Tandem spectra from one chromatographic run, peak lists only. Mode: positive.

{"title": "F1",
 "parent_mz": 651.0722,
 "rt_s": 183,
 "ms2": [[129.1012, 100], [185.0920, 76], [313.1855, 50], [240.1328, 49], [297.1181, 44], [217.0767, 42], [341.1491, 41], [213.0865, 39], [258.1430, 39], [405.6828, 36], [102.0544, 34], [216.1332, 31], [323.1292, 30], [369.1719, 30], [258.1093, 29], [351.1613, 29], [470.1860, 28], [195.0776, 26], [414.1934, 25], [397.1829, 24], [403.2273, 24], [268.1303, 23], [442.2208, 23], [525.2677, 23], [141.0678, 23], [348.6573, 23], [274.0988, 23], [373.1648, 23]]}

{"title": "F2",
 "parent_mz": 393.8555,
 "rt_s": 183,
 "ms2": [[110.0716, 100], [225.0942, 74], [120.0803, 61], [137.0740, 40], [129.0990, 40], [243.0735, 39], [141.0638, 36], [311.1664, 36], [258.1069, 32], [197.1083, 32], [102.0550, 31], [218.8851, 30], [354.1303, 30], [302.1851, 30], [328.6551, 28], [329.9552, 28], [309.1470, 27], [127.0945, 27], [148.9624, 26], [290.9828, 26], [368.1996, 26], [148.0989, 26], [289.9890, 26], [332.0916, 26], [314.6674, 25], [230.1234, 25], [261.1277, 25], [295.0881, 25]]}

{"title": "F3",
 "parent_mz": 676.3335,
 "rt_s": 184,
 "ms2": [[203.1021, 100], [231.0969, 83], [129.1025, 69], [240.1339, 43], [185.0921, 39], [313.1875, 36], [456.2108, 34], [464.7231, 34], [230.1131, 33], [258.1082, 30], [140.0715, 29], [507.2618, 28], [217.0817, 27], [601.2944, 26], [216.1328, 26], [187.0723, 24], [442.2232, 24], [240.0981, 24], [424.2163, 24], [106.0509, 23], [589.2455, 22], [213.0863, 21], [416.1926, 21], [450.7245, 20], [619.2987, 20], [183.1485, 19], [168.0648, 17], [102.0539, 17]]}

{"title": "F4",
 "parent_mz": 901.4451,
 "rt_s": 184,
 "ms2": [[901.4444, 100], [203.1023, 47], [831.3806, 43], [313.1879, 37], [129.1025, 33], [849.4344, 28], [231.0969, 26], [589.2403, 21], [491.2040, 20], [240.1301, 17], [738.8571, 17], [416.1878, 16], [473.2163, 16], [232.1003, 16], [656.3691, 16], [830.9069, 16], [514.2590, 15], [619.3011, 15], [748.3513, 15], [601.2987, 15], [185.0901, 14], [442.2207, 13], [217.0827, 13], [628.3123, 13], [442.2318, 12], [814.3601, 12], [235.0900, 12], [325.1859, 12]]}

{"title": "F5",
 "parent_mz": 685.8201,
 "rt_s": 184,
 "ms2": [[231.0941, 100], [203.1013, 87], [622.0281, 61], [456.2166, 52], [464.7150, 33], [623.0287, 30], [181.0917, 27], [119.0794, 26], [601.2824, 25], [455.7169, 22], [212.1009, 21], [240.1365, 21], [195.0773, 20], [202.1232, 20], [407.1896, 20], [140.0687, 19], [507.2730, 19], [183.1487, 19], [141.0765, 19], [157.0966, 19], [412.2009, 19], [567.6038, 19], [216.1392, 18], [129.1012, 18], [217.0840, 18], [230.1099, 17], [341.1505, 17], [682.3277, 17]]}

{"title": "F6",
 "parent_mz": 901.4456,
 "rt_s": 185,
 "ms2": [[901.4445, 100], [203.1034, 41], [831.3922, 33], [129.1007, 30], [231.0970, 30], [895.4284, 29], [313.1860, 29], [240.1346, 27], [619.2931, 26], [359.1490, 22], [830.9094, 21], [741.8655, 20], [258.1095, 19], [464.7291, 19], [212.0984, 19], [602.2937, 17], [216.1327, 16], [866.4321, 16], [230.1205, 16], [416.1879, 16], [185.0924, 15], [241.0840, 15], [589.2427, 15], [456.2099, 15], [643.3195, 15], [465.2359, 14], [187.0720, 14], [213.0871, 13]]}

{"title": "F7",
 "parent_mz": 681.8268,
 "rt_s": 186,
 "ms2": [[622.0276, 100], [129.0986, 32], [231.0971, 31], [203.1042, 27], [442.2240, 25], [623.0424, 22], [213.0880, 20], [464.7094, 15], [563.2401, 15], [508.2525, 15], [416.7105, 15], [332.1397, 14], [211.1517, 14], [102.0517, 13], [390.1728, 13], [548.2396, 13], [141.1039, 12], [359.1636, 12], [424.2234, 12], [415.1924, 12], [670.7727, 12], [159.0753, 11], [438.8460, 11], [496.1890, 11], [427.1799, 11], [168.1034, 11], [327.1557, 11], [363.7600, 11]]}

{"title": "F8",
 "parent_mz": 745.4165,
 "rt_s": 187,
 "ms2": [[745.4198, 100], [169.0947, 22], [399.2325, 21], [371.1892, 19], [464.7154, 17], [508.2767, 17], [127.0739, 16], [330.1291, 15], [540.2441, 15], [567.7626, 15], [427.8592, 14], [599.3522, 14], [684.2818, 14], [248.1171, 14], [668.9946, 14], [468.1669, 13], [253.1673, 12], [459.0353, 12], [502.7103, 12], [512.5932, 12], [604.5073, 12], [667.3689, 12], [240.1388, 12], [370.9352, 12], [532.4363, 12], [348.1485, 12], [617.3489, 12], [377.1939, 11]]}

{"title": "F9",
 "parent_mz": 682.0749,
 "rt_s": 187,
 "ms2": [[622.0305, 100], [623.0381, 40], [231.1009, 25], [203.1023, 25], [130.0480, 22], [213.0837, 21], [186.0754, 21], [491.2195, 20], [597.3164, 18], [216.1297, 18], [456.7132, 18], [110.0763, 17], [679.3450, 16], [407.1966, 16], [456.1976, 16], [230.1120, 15], [633.2946, 15], [467.5721, 15], [574.7360, 15], [297.1190, 14], [492.5356, 14], [549.5727, 14], [643.3375, 14], [321.6750, 14], [665.2164, 14], [483.1412, 14], [502.5318, 13], [311.1680, 13]]}

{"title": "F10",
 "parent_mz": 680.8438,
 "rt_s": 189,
 "ms2": [[622.0284, 100], [129.1040, 43], [680.8456, 34], [167.0858, 29], [185.0904, 29], [416.1963, 25], [231.0981, 23], [442.2313, 23], [592.3024, 22], [155.0834, 22], [136.0769, 21], [195.0821, 21], [203.1028, 21], [230.1124, 21], [672.8249, 20], [158.0812, 19], [197.1267, 19], [223.1635, 19], [623.0428, 18], [434.1768, 18], [479.3125, 17], [286.1552, 17], [676.5932, 17], [564.2779, 16], [344.1797, 16], [625.3431, 16], [512.8682, 16], [247.9956, 16]]}

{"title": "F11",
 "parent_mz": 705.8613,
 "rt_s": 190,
 "ms2": [[203.1006, 100], [129.1010, 66], [231.0964, 61], [240.1330, 48], [230.1166, 42], [230.1455, 37], [140.0708, 37], [466.7178, 37], [705.8611, 32], [480.2358, 27], [601.3464, 27], [696.6127, 25], [444.7192, 24], [359.1530, 24], [399.1914, 24], [369.1735, 24], [677.0333, 23], [204.1034, 22], [187.0703, 22], [457.7117, 22], [644.0267, 22], [159.0767, 22], [473.2966, 22], [702.3387, 22], [258.1562, 21], [215.1363, 21], [370.1804, 21], [701.3500, 21]]}

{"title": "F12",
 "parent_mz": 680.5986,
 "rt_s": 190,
 "ms2": [[622.0283, 100], [129.1025, 57], [203.1018, 53], [140.0685, 30], [240.1331, 28], [326.1739, 25], [416.1992, 23], [295.1291, 22], [240.0975, 20], [331.1655, 20], [234.1045, 20], [212.1304, 19], [636.3198, 19], [592.6465, 18], [351.1679, 18], [634.3132, 18], [213.0892, 18], [482.2701, 17], [385.2037, 17], [130.1045, 17], [452.2169, 17], [456.2079, 17], [676.6138, 17], [341.1365, 17], [297.1098, 16], [350.1782, 16], [230.1140, 16], [217.0827, 16]]}

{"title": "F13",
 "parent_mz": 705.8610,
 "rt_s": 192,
 "ms2": [[203.1014, 100], [129.1028, 80], [231.0973, 53], [230.1511, 36], [230.1150, 32], [327.2043, 30], [592.2994, 29], [332.1427, 28], [199.1102, 26], [168.0638, 25], [240.1382, 22], [705.8535, 22], [601.2850, 22], [591.3054, 22], [155.0812, 21], [140.0708, 21], [702.3441, 19], [701.3864, 19], [539.2684, 18], [448.7021, 18], [648.3430, 18], [187.1434, 17], [457.7125, 17], [185.0903, 17], [479.7585, 17], [172.1110, 17], [198.0885, 17], [213.0831, 17]]}

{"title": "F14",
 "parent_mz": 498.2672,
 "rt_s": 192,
 "ms2": [[187.1434, 100], [129.1015, 28], [240.1339, 26], [120.0797, 20], [171.1120, 17], [143.1223, 16], [215.1358, 15], [142.1199, 15], [195.1128, 15], [243.1410, 13], [470.2312, 13], [345.1727, 13], [167.1129, 13], [359.2017, 13], [188.1475, 12], [367.2070, 12], [186.1242, 12], [197.1266, 12], [205.0957, 12], [361.1871, 12], [98.0939, 11], [213.0900, 11], [427.2627, 11], [222.1180, 11], [296.1605, 11], [199.1079, 11], [241.0789, 10], [416.1822, 10]]}

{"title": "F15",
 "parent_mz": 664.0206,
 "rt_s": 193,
 "ms2": [[187.1421, 100], [622.0314, 37], [129.1031, 22], [592.6554, 22], [359.1792, 22], [230.1502, 22], [101.0718, 21], [623.0272, 20], [215.1367, 18], [306.1642, 15], [481.2485, 14], [195.1140, 14], [520.6128, 14], [525.7477, 14], [577.8600, 13], [496.7039, 13], [576.7698, 13], [167.1113, 13], [188.1437, 13], [513.1697, 13], [593.3440, 13], [558.8692, 12], [240.1420, 12], [387.1457, 12], [511.2823, 12], [516.7827, 12], [137.0600, 12], [284.1351, 12]]}

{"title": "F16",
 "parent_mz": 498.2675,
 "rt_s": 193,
 "ms2": [[187.1431, 100], [129.1026, 50], [195.0791, 28], [171.1112, 23], [212.1054, 20], [129.0643, 18], [142.1266, 17], [341.1841, 17], [195.1036, 17], [205.0999, 17], [169.1345, 15], [426.1933, 15], [261.1167, 15], [358.1315, 14], [358.2101, 14], [219.1324, 14], [240.1322, 14], [250.0776, 14], [167.0800, 13], [166.0916, 13], [215.1384, 13], [147.1099, 12], [366.1850, 12], [212.1427, 11], [305.0162, 11], [334.6897, 11], [129.1274, 11], [393.6972, 11]]}

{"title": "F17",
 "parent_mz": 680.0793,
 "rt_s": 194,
 "ms2": [[622.0284, 100], [129.1009, 83], [203.0996, 53], [185.0925, 33], [341.1433, 30], [147.0761, 27], [567.7480, 27], [159.0790, 26], [187.1426, 26], [241.0883, 25], [215.1586, 24], [335.1012, 24], [540.0014, 24], [136.0760, 24], [472.2235, 24], [326.1678, 23], [240.1325, 23], [389.4635, 21], [543.2736, 21], [570.8156, 21], [231.0918, 20], [392.9117, 20], [601.2836, 20], [446.1724, 20], [464.2347, 20], [625.3077, 19], [635.3143, 19], [310.9818, 19]]}

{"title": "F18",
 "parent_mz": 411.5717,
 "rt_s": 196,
 "ms2": [[136.0741, 100], [129.1029, 64], [169.1332, 46], [226.1537, 27], [310.1714, 24], [407.2271, 16], [197.1309, 15], [341.2348, 15], [207.1109, 15], [297.1985, 15], [169.0967, 13], [137.0779, 12], [171.1448, 12], [119.0492, 12], [323.2266, 12], [244.1670, 11], [372.1971, 11], [162.0908, 11], [99.0965, 10], [199.1392, 10], [141.1017, 9], [339.1464, 9], [127.0907, 9], [166.0531, 9], [227.1544, 9], [292.1347, 9], [306.1852, 9], [318.2040, 9]]}

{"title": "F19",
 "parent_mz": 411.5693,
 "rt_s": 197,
 "ms2": [[136.0762, 100], [129.1035, 63], [226.1552, 45], [169.1326, 28], [407.2247, 24], [137.0800, 21], [207.1136, 18], [342.2448, 18], [279.1886, 17], [164.0664, 16], [341.2420, 15], [130.1077, 14], [107.0493, 14], [184.0670, 14], [165.0544, 13], [171.1438, 13], [141.1029, 12], [169.0958, 12], [359.2619, 12], [337.2023, 11], [227.1561, 11], [197.1288, 10], [310.1729, 10], [297.1898, 10], [208.0830, 10], [228.1230, 10], [210.9870, 9], [330.9175, 9]]}

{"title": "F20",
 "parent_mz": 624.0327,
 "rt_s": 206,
 "ms2": [[622.0294, 100], [540.0076, 12], [558.0151, 6], [477.9865, 6], [393.9705, 4], [415.9765, 3], [331.9553, 3], [624.0350, 3], [475.9920, 3], [541.0085, 3], [455.9852, 3], [351.9566, 2]]}

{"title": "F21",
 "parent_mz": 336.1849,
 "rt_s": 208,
 "ms2": [[129.1020, 100], [104.0523, 51], [159.0758, 37], [278.1516, 32], [257.1972, 31], [146.0637, 22], [133.0329, 21], [222.1584, 20], [150.0588, 17], [261.1274, 16], [205.1312, 14], [174.0575, 14], [213.0870, 11], [167.1182, 11], [147.1142, 11], [146.1269, 11], [241.0797, 11], [126.0541, 10], [193.1368, 10], [141.0642, 9], [284.1257, 9], [130.0993, 9], [157.1324, 9], [99.0523, 9], [247.0842, 8], [187.0686, 8], [319.1818, 8], [98.0601, 7]]}

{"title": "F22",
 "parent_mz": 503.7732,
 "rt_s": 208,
 "ms2": [[146.0631, 100], [174.0575, 75], [129.1014, 70], [257.1964, 63], [278.1514, 57], [503.7719, 57], [289.0893, 56], [104.0528, 47], [360.1290, 42], [406.2481, 42], [110.0686, 39], [148.0625, 32], [157.1309, 32], [207.1167, 31], [130.1056, 29], [185.0893, 27], [239.1912, 26], [494.7633, 25], [279.1520, 24], [136.0685, 23], [337.2089, 23], [329.3734, 21], [431.2331, 21], [282.0998, 21], [319.1349, 20], [377.8241, 20], [147.0424, 20], [220.1471, 20]]}

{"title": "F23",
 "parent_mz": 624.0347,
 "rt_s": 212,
 "ms2": [[622.0290, 100], [540.0046, 14], [558.0164, 6], [477.9867, 5], [475.9965, 4], [624.0334, 3], [415.9733, 3]]}

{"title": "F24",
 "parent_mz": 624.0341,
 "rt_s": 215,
 "ms2": [[622.0283, 100], [540.0072, 16], [477.9890, 6], [558.0192, 5], [475.9927, 4], [624.0258, 3], [455.9891, 3], [393.9687, 3], [331.9517, 2], [541.0011, 2]]}

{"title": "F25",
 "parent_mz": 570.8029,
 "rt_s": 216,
 "ms2": [[129.1021, 100], [226.1178, 32], [244.1277, 19], [215.1377, 17], [240.1340, 17], [213.0869, 16], [275.2079, 14], [344.1259, 11], [185.0931, 11], [216.1329, 10], [173.0918, 10], [199.1053, 9], [201.0868, 9], [520.2500, 9], [130.1033, 8], [102.0547, 8], [209.0936, 8], [243.1325, 8], [258.1506, 7], [120.0803, 7], [197.1301, 7], [171.0780, 7], [388.2956, 7], [130.0900, 7], [415.1616, 6], [257.1978, 6], [344.2244, 6], [170.1171, 6]]}

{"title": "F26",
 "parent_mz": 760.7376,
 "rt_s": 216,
 "ms2": [[129.1021, 100], [226.1156, 47], [244.1289, 41], [760.7404, 33], [209.0900, 23], [755.0802, 21], [213.0863, 20], [275.2042, 20], [544.2155, 18], [388.2802, 16], [216.1328, 15], [754.7305, 14], [201.1182, 13], [653.7319, 12], [720.3939, 12], [754.4077, 12], [258.1419, 11], [397.2234, 11], [657.1354, 11], [252.2413, 11], [516.2070, 11], [604.5312, 11], [130.1086, 11], [276.1606, 11], [516.3857, 11], [181.1162, 11], [132.0963, 11], [679.7179, 11]]}

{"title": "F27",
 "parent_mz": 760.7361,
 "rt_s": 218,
 "ms2": [[129.1021, 100], [244.1250, 58], [760.7405, 47], [226.1185, 45], [275.2061, 44], [147.1114, 26], [130.0867, 24], [355.1196, 22], [755.0771, 22], [717.7161, 22], [214.0871, 21], [337.1441, 20], [130.1054, 20], [717.8339, 19], [549.2349, 18], [329.2182, 18], [757.4426, 17], [344.1245, 17], [242.1895, 16], [585.2273, 16], [700.3541, 16], [85.0856, 15], [293.1902, 15], [320.0777, 15], [470.2425, 15], [415.1762, 15], [355.1689, 15], [439.2838, 15]]}

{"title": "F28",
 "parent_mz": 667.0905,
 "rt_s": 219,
 "ms2": [[227.0655, 100], [316.1151, 86], [622.0272, 83], [245.0745, 60], [159.0761, 52], [102.0578, 46], [112.0401, 38], [130.1065, 37], [387.1495, 36], [143.1196, 34], [215.1014, 34], [369.1471, 30], [258.1059, 26], [405.1628, 26], [317.1107, 25], [187.1087, 24], [373.1255, 24], [129.1032, 24], [623.0534, 24], [540.0007, 23], [520.1716, 23], [199.1417, 23], [144.0630, 23], [217.0808, 22], [195.0753, 22], [665.2637, 22], [168.1008, 21], [215.1395, 21]]}

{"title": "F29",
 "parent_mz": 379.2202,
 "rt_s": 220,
 "ms2": [[129.1028, 100], [254.1597, 21], [213.0894, 20], [209.0940, 18], [173.0912, 17], [197.1277, 17], [120.0810, 16], [226.1133, 16], [215.1391, 15], [295.1941, 15], [167.0811, 14], [147.1147, 14], [275.2101, 13], [139.0907, 13], [288.0974, 12], [239.1250, 12], [287.0680, 12], [153.1001, 11], [295.2281, 11], [198.1435, 11], [177.0759, 11], [225.1269, 11], [363.2136, 11], [173.1361, 11], [335.9251, 11], [237.1257, 11], [240.8886, 11], [121.0842, 10]]}

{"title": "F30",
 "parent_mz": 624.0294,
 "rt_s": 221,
 "ms2": [[622.0287, 100], [540.0033, 13], [558.0180, 6], [477.9892, 4], [624.0356, 3], [475.9896, 3], [393.9697, 3], [541.0073, 3], [415.9747, 2], [413.9780, 2]]}

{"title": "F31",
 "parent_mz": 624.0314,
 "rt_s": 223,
 "ms2": [[622.0287, 100], [540.0068, 16], [477.9926, 5], [558.0135, 5], [455.9868, 3], [413.9723, 3], [475.9932, 3], [393.9716, 3], [331.9536, 3], [541.0042, 3], [624.0321, 2], [415.9698, 2]]}

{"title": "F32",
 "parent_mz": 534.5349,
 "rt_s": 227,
 "ms2": [[129.1018, 100], [226.1170, 45], [200.1414, 18], [120.0798, 18], [207.1154, 17], [244.1271, 14], [213.0875, 13], [215.1393, 13], [141.0650, 13], [185.0892, 13], [344.1286, 13], [209.0933, 13], [139.0865, 12], [130.0465, 11], [187.0706, 11], [401.1481, 11], [462.2436, 10], [215.0851, 9], [147.1109, 9], [286.1501, 9], [456.2076, 8], [288.1303, 8], [341.1791, 8], [242.1856, 8], [130.1045, 8], [110.0710, 8], [205.0963, 8], [529.2473, 8]]}

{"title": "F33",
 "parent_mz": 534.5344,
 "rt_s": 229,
 "ms2": [[129.1026, 100], [207.1106, 27], [120.0808, 26], [226.1167, 24], [213.0869, 22], [159.0761, 18], [147.1131, 17], [185.0919, 16], [244.1288, 15], [227.1169, 13], [130.1057, 12], [328.2349, 12], [104.0522, 11], [197.1659, 10], [297.1591, 10], [245.1329, 10], [187.0726, 10], [516.3840, 10], [275.2079, 10], [141.0647, 9], [341.1813, 9], [200.1383, 9], [257.1989, 9], [184.1060, 8], [401.1510, 8], [403.1535, 8], [441.3219, 7], [462.2361, 7]]}

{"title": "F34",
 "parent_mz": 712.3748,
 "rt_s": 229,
 "ms2": [[129.1021, 100], [244.1269, 27], [226.1196, 27], [712.3798, 27], [213.0853, 25], [344.1237, 20], [216.1313, 16], [130.1045, 15], [258.1063, 14], [136.0769, 13], [217.0903, 13], [424.2250, 13], [359.1592, 12], [625.0045, 12], [213.1267, 12], [185.0911, 12], [106.0515, 12], [147.1113, 12], [197.1295, 12], [585.2569, 12], [355.1555, 12], [313.1809, 11], [339.1732, 11], [442.2343, 11], [187.1410, 11], [195.0783, 11], [184.1163, 10], [187.0668, 10]]}

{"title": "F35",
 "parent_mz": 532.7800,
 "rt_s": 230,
 "ms2": [[129.1019, 100], [226.1201, 39], [244.1310, 39], [120.0802, 30], [207.1099, 27], [187.0741, 21], [213.0873, 20], [102.0554, 18], [209.0925, 17], [275.2083, 17], [159.0779, 16], [160.0768, 16], [235.1078, 16], [227.1160, 13], [185.0934, 12], [242.1837, 12], [199.1063, 12], [370.2818, 12], [147.1124, 11], [410.1804, 11], [157.1330, 11], [215.0825, 11], [260.1407, 11], [441.3236, 11], [350.1337, 11], [104.0524, 10], [443.2665, 10], [162.0884, 10]]}

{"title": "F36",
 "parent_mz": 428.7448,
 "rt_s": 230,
 "ms2": [[129.1018, 100], [136.0748, 38], [120.0799, 26], [102.0541, 18], [209.0926, 17], [226.1169, 16], [244.1281, 16], [213.0850, 14], [185.0903, 13], [201.1204, 12], [297.1513, 11], [215.1424, 11], [130.1060, 10], [207.1131, 10], [240.1330, 9], [235.1446, 9], [110.0721, 7], [171.0740, 7], [257.2010, 7], [187.0730, 7], [184.1058, 7], [219.0752, 7], [173.0903, 7], [341.1743, 7], [197.1669, 6], [225.1292, 6], [275.2048, 6], [119.0487, 6]]}

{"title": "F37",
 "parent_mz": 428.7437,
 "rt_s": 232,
 "ms2": [[129.1015, 100], [136.0752, 61], [120.0800, 30], [226.1190, 19], [119.0489, 15], [102.0561, 14], [185.0943, 13], [240.1324, 12], [130.1064, 11], [197.1272, 11], [213.0889, 11], [235.1178, 11], [201.1236, 11], [265.1176, 10], [215.1378, 10], [245.0795, 10], [244.1325, 10], [110.0697, 10], [344.1312, 10], [130.0853, 10], [175.0873, 9], [200.1396, 9], [147.1096, 8], [257.1937, 8], [230.1150, 8], [114.0592, 8], [219.0807, 8], [280.1239, 8]]}

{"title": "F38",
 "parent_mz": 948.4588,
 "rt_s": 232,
 "ms2": [[316.1139, 100], [387.1512, 69], [227.0661, 36], [288.1184, 30], [245.0759, 25], [948.4587, 21], [317.1184, 15], [169.0974, 14], [388.1543, 13], [301.1508, 12], [215.1012, 11], [487.2212, 10], [189.0907, 10], [258.1141, 9], [700.3316, 9], [486.2185, 8], [129.1021, 8], [559.3123, 8], [859.4631, 8], [159.0757, 7], [302.1443, 7], [286.0960, 7], [187.0743, 7], [289.1200, 6], [814.3738, 6], [270.1104, 6], [614.3552, 6], [200.0546, 6]]}

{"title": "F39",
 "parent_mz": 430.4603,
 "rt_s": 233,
 "ms2": [[129.1016, 100], [136.0746, 72], [120.0796, 26], [110.0726, 22], [102.0546, 21], [130.0985, 20], [201.1247, 19], [242.1872, 17], [244.1228, 16], [147.0412, 12], [229.1500, 12], [165.1022, 12], [197.1252, 11], [257.1953, 11], [185.0918, 11], [166.0608, 11], [142.0891, 11], [215.1045, 11], [240.1336, 11], [286.1432, 11], [169.1030, 10], [226.1187, 10], [393.1800, 10], [300.1404, 10], [379.1908, 10], [195.1077, 10], [227.1024, 10], [235.1330, 10]]}

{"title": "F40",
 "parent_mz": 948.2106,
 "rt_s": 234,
 "ms2": [[316.1128, 100], [387.1500, 59], [227.0656, 41], [288.1181, 26], [301.1488, 22], [245.0753, 18], [317.1189, 18], [286.1033, 17], [948.2185, 13], [486.2171, 13], [388.1546, 10], [258.1092, 9], [700.3340, 9], [133.0607, 9], [143.1171, 7], [318.1184, 7], [129.1017, 6], [217.0799, 6], [159.0749, 6], [814.3904, 6], [187.0703, 6], [199.0703, 5], [169.1007, 5], [487.2265, 5], [304.1094, 5], [503.1830, 4], [541.3017, 4], [143.0803, 4]]}

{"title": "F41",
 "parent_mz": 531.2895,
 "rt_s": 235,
 "ms2": [[245.0955, 100], [104.0548, 89], [217.1374, 71], [213.0893, 40], [430.2431, 39], [120.0784, 36], [129.1009, 36], [425.1013, 35], [358.1715, 35], [246.0993, 34], [383.2050, 32], [115.0861, 28], [258.1467, 28], [159.0905, 28], [240.1335, 26], [474.7603, 26], [136.0794, 26], [212.1058, 25], [447.2674, 25], [174.1119, 25], [213.1433, 25], [390.1907, 25], [130.0583, 24], [173.1274, 24], [286.1899, 24], [489.2711, 24], [172.1133, 23], [327.1775, 23]]}

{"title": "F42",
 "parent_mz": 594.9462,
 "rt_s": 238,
 "ms2": [[129.1008, 100], [136.0753, 49], [226.1191, 36], [505.2573, 34], [585.2493, 32], [201.0920, 30], [349.1801, 29], [244.1283, 29], [468.2145, 29], [213.0862, 28], [197.1239, 27], [185.0885, 25], [496.2611, 23], [331.1631, 23], [199.1062, 22], [256.1508, 22], [344.1289, 22], [213.1139, 21], [340.9598, 20], [457.2196, 20], [484.2458, 20], [235.1040, 20], [401.6710, 20], [430.5068, 20], [469.7184, 19], [295.1464, 18], [552.1234, 18], [234.1504, 18]]}

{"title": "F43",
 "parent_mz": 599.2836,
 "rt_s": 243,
 "ms2": [[129.1018, 100], [226.1171, 25], [240.1315, 21], [244.1292, 20], [544.2062, 17], [130.1038, 16], [136.0738, 15], [332.1193, 15], [344.1197, 13], [215.1414, 13], [345.1757, 13], [130.0459, 13], [214.0887, 12], [231.1157, 12], [120.0690, 11], [483.2497, 11], [104.0543, 11], [227.1214, 11], [373.1727, 11], [184.1073, 11], [587.2483, 11], [470.2188, 11], [585.2336, 11], [585.2598, 11], [243.1364, 11], [213.1285, 10], [258.1380, 10], [402.1098, 10]]}

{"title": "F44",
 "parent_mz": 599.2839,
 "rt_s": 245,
 "ms2": [[129.1013, 100], [185.0891, 40], [226.1178, 37], [250.1182, 35], [213.0874, 33], [585.2525, 33], [344.1250, 30], [195.1095, 28], [120.0807, 27], [110.0677, 25], [544.2261, 24], [599.2855, 23], [416.1690, 22], [199.1090, 21], [130.1042, 20], [258.1421, 20], [110.0935, 20], [216.1436, 20], [244.1288, 20], [324.1208, 19], [209.0868, 19], [229.1313, 19], [177.0938, 18], [214.0903, 18], [136.0766, 18], [272.1331, 18], [354.1660, 18], [235.1157, 17]]}

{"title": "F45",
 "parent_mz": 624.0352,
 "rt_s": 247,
 "ms2": [[622.0282, 100], [540.0055, 13], [558.0152, 5], [477.9894, 5], [393.9680, 4], [455.9884, 2], [413.9745, 2], [624.0292, 2], [331.9526, 2]]}

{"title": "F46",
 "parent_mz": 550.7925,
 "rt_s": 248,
 "ms2": [[187.1077, 100], [226.1517, 82], [129.1027, 76], [215.0986, 42], [330.1298, 32], [130.1070, 29], [136.0748, 25], [473.2807, 22], [188.1173, 20], [384.9678, 20], [526.3460, 19], [142.0871, 19], [130.0502, 17], [147.1099, 17], [179.0506, 17], [472.2746, 16], [170.0765, 15], [148.0602, 15], [240.1337, 15], [476.7493, 15], [185.0858, 15], [409.2285, 15], [167.0851, 14], [81.0984, 13], [200.0952, 13], [317.0301, 13], [381.0690, 13], [525.3511, 13]]}

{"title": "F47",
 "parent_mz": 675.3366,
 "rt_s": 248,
 "ms2": [[129.1024, 100], [226.1156, 54], [213.0860, 42], [185.0911, 40], [470.2307, 34], [240.1349, 34], [344.2302, 31], [130.1043, 30], [200.1373, 29], [675.3341, 29], [585.2535, 28], [433.2151, 28], [625.6415, 27], [332.1193, 27], [631.6460, 27], [590.3438, 26], [227.1186, 25], [388.2314, 25], [201.0846, 25], [244.1269, 24], [415.1627, 24], [567.2742, 24], [215.1371, 24], [216.1313, 23], [669.6766, 23], [201.1234, 21], [345.1286, 21], [371.6520, 21]]}

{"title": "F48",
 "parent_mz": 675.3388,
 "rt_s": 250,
 "ms2": [[129.1021, 100], [213.0842, 51], [226.1198, 39], [675.3400, 32], [209.0924, 26], [387.1712, 26], [475.3247, 22], [185.0920, 21], [585.2499, 21], [244.1320, 18], [415.1652, 17], [329.2210, 17], [217.0931, 16], [260.1992, 16], [102.0594, 16], [219.0760, 16], [544.2090, 15], [184.1097, 15], [314.1593, 15], [199.0707, 15], [359.1517, 15], [519.2938, 15], [215.1375, 14], [344.2374, 14], [347.2189, 14], [618.8256, 14], [433.2546, 13], [631.9598, 13]]}

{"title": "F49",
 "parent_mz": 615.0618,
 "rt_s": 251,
 "ms2": [[136.0748, 100], [129.1026, 41], [110.0706, 26], [399.2449, 20], [207.1137, 18], [189.0874, 17], [129.0625, 16], [130.0520, 16], [413.2521, 16], [169.0640, 16], [253.1206, 15], [488.2101, 15], [484.2487, 14], [240.1327, 13], [592.3068, 13], [514.9436, 13], [297.1504, 13], [385.2531, 13], [254.1226, 12], [211.1371, 12], [474.0895, 12], [613.2980, 12], [204.1306, 12], [326.1776, 11], [474.8958, 11], [493.1358, 11], [598.2760, 11], [442.9500, 11]]}

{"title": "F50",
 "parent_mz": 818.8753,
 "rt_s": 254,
 "ms2": [[129.1044, 100], [818.8795, 56], [226.1170, 40], [218.1533, 28], [213.0833, 24], [120.0788, 23], [391.1924, 21], [557.2318, 18], [187.0696, 17], [809.8580, 17], [431.2071, 16], [136.0746, 16], [215.1346, 16], [333.1696, 16], [259.0959, 15], [816.8016, 15], [167.0814, 15], [573.2578, 15], [344.1221, 14], [414.2240, 14], [132.0781, 14], [144.0636, 13], [570.2359, 13], [712.3752, 13], [412.2247, 13], [587.2818, 13], [625.6814, 12], [680.3360, 12]]}

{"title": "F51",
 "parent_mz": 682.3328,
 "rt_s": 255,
 "ms2": [[622.0288, 100], [136.0740, 24], [120.0838, 21], [215.1032, 21], [336.1733, 19], [242.1445, 19], [253.1200, 18], [524.7674, 17], [460.7510, 16], [614.2642, 16], [623.0432, 15], [530.8669, 14], [368.9523, 14], [498.8990, 14], [177.0601, 14], [548.2903, 14], [187.0733, 14], [357.1779, 14], [454.9085, 14], [405.2245, 13], [189.0645, 13], [234.0893, 13], [313.9970, 13], [637.5654, 13], [372.8387, 13], [452.2763, 13], [487.5300, 13], [526.4236, 13]]}

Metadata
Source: Mus musculus
Mass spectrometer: maXis
Preparation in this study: Aqueous and organic extraction fractions; LC-MS on a Bruker maXis QTOF.
Extract: aqueous
Project: Mouse dataset
Keywords: Mouse
